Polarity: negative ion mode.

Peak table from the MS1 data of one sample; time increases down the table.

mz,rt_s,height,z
161.846,582,1.5e1,-
136.894,582,1.6e1,-
208.820,582,4.1e0,-
219.870,582,2.0e0,-
339.201,583,1.1e1,-
134.894,584,2.1e1,-
195.809,584,1.5e1,-
143.867,584,8.9e0,-
197.804,584,1.4e1,-
199.856,584,1.0e1,-
188.854,584,9.1e0,-
178.976,585,1.7e1,-
170.827,586,9.1e0,-
159.872,586,7.8e0,-
270.864,586,5.1e0,-
138.867,586,3.0e0,-
100.932,587,2.6e1,-
180.841,587,5.1e0,-
141.921,587,3.0e0,-
125.932,588,1.4e1,-
114.936,588,1.0e1,-
187.847,588,7.7e0,-
171.872,588,5.1e0,-
195.813,589,1.8e1,-
151.868,589,6.1e0,-
178.848,589,5.1e0,-
150.907,589,5.1e0,-
112.988,589,5.1e0,-
145.932,590,8.1e0,-
176.830,590,5.1e0,-
102.948,590,2.5e1,-
485.267,590,1.8e1,-
162.837,591,2.3e1,-
168.832,591,1.2e1,-
122.891,591,8.1e0,-
134.892,591,2.0e1,-
134.991,591,9.7e0,-
129.871,591,8.1e0,-
127.869,592,2.4e1,-
112.984,592,7.1e0,-
127.873,593,2.3e1,-
144.922,593,1.6e1,-
162.984,593,1.4e1,-
117.927,593,2.7e1,-
168.982,593,6.7e0,-
162.835,594,1.9e1,-
405.270,594,1.8e1,-
216.855,594,9.7e0,-
206.824,594,6.1e0,-
200.848,594,6.1e0,-
145.934,594,1.5e1,-
151.873,594,8.1e0,-
143.863,594,8.1e0,-
168.841,594,5.9e0,-
179.837,595,8.8e0,-
459.206,595,3.0e0,-
161.864,596,2.0e1,-
173.870,596,1.6e1,-
163.867,596,1.4e1,-
199.799,596,1.3e1,-
653.584,597,3.0e0,-
245.793,597,3.0e0,-
201.811,598,3.0e0,-
100.930,599,2.5e1,-
141.870,599,1.3e1,-
129.867,599,5.1e0,-
134.896,599,1.6e1,-
172.836,599,1.3e1,-
134.986,599,1.0e1,-
123.904,599,5.4e0,-
425.096,599,5.1e0,-
120.895,599,3.0e0,-
144.923,601,1.1e1,-
151.878,601,9.2e0,-
171.930,601,4.1e0,-
195.809,602,1.8e1,-
163.859,602,1.4e1,-
218.864,602,8.1e0,-
183.015,602,1.1e1,-
190.927,602,8.1e0,-
157.871,602,6.1e0,-
485.274,603,1.6e1,-
123.901,603,9.1e0,-
531.271,603,9.1e0,-
114.949,603,5.1e0,-
118.992,604,9.1e0,-
405.257,604,1.5e1,-
170.832,604,1.3e1,-
174.871,604,1.1e1,-
164.840,605,1.0e1,-
114.933,605,9.7e0,-
187.854,605,8.1e0,-
125.924,606,1.3e1,-
206.971,606,1.3e1,-
118.928,606,6.6e0,-
180.854,606,7.1e0,-
217.853,607,6.1e0,-
168.836,607,1.1e1,-
102.947,608,2.3e1,-
174.824,608,5.6e0,-
117.929,609,2.6e1,-
100.933,609,2.5e1,-
162.980,609,1.1e1,-
144.920,609,9.1e0,-
145.930,609,8.1e0,-
143.864,609,9.1e0,-
101.934,609,8.1e0,-
162.838,610,2.1e1,-
675.351,610,1.9e1,-
125.930,610,1.2e1,-
126.880,610,4.1e0,-
134.891,611,1.9e1,-
141.868,612,1.0e1,-
161.872,612,1.0e1,-
177.852,612,8.0e0,-
241.793,612,4.1e0,-
164.833,613,9.1e0,-
127.867,613,2.4e1,-
170.834,613,1.8e1,-
102.950,613,1.8e1,-
135.891,614,9.5e0,-
585.179,614,3.0e0,-
172.831,615,1.5e1,-
205.841,615,1.1e1,-
125.923,615,2.2e1,-
199.808,615,1.3e1,-
676.358,615,7.1e0,-
118.929,616,1.1e1,-
127.871,616,3.1e1,-
157.859,617,1.0e1,-
187.851,617,1.0e1,-
190.921,617,5.1e0,-
123.901,617,4.1e0,-
134.984,617,1.0e1,-
113.929,617,4.1e0,-
141.862,618,9.1e0,-
128.878,618,4.1e0,-
100.928,618,2.5e1,-
103.919,618,1.3e1,-
101.940,618,9.1e0,-
195.814,619,2.5e1,-
122.894,619,6.1e0,-
207.834,619,1.2e1,-
272.786,620,1.2e1,-
486.281,620,4.3e0,-
183.009,621,1.6e1,-
146.935,621,1.4e1,-
209.832,621,6.1e0,-
485.270,622,1.5e1,-
168.833,622,1.0e1,-
145.925,622,8.0e0,-
125.926,622,1.7e1,-
195.811,623,2.7e1,-
543.699,623,3.0e0,-
134.895,623,2.0e1,-
205.837,624,1.3e1,-
117.926,624,2.4e1,-
162.836,624,2.3e1,-
103.920,624,1.4e1,-
183.015,625,1.1e1,-
153.870,625,8.1e0,-
164.842,626,9.3e0,-
174.826,626,8.1e0,-
197.807,626,3.0e1,-
134.983,626,1.0e1,-
143.984,626,5.1e0,-
162.841,627,2.1e1,-
143.863,627,8.3e0,-
183.018,627,1.0e1,-
162.978,628,1.3e1,-
339.208,628,1.0e1,-
147.888,628,6.1e0,-
195.807,628,2.2e1,-
122.888,628,7.2e0,-
170.829,629,1.6e1,-
418.965,629,1.4e1,-
145.926,629,1.0e1,-
197.810,630,3.4e1,-
100.933,630,2.7e1,-
112.985,630,1.0e1,-
134.891,630,2.3e1,-
215.866,631,5.1e0,-
220.876,631,2.0e0,-
339.194,632,1.1e1,-
173.873,632,8.6e0,-
141.867,633,1.4e1,-
134.986,633,1.4e1,-
123.876,633,3.6e0,-
206.971,633,1.6e1,-
163.858,633,1.4e1,-
721.362,634,1.2e1,-
122.893,634,8.0e0,-
187.847,634,5.7e0,-
262.853,634,1.0e1,-
102.946,635,2.3e1,-
161.857,635,1.6e1,-
272.782,635,1.0e1,-
118.928,636,1.0e1,-
183.016,636,1.2e1,-
153.865,636,9.9e0,-
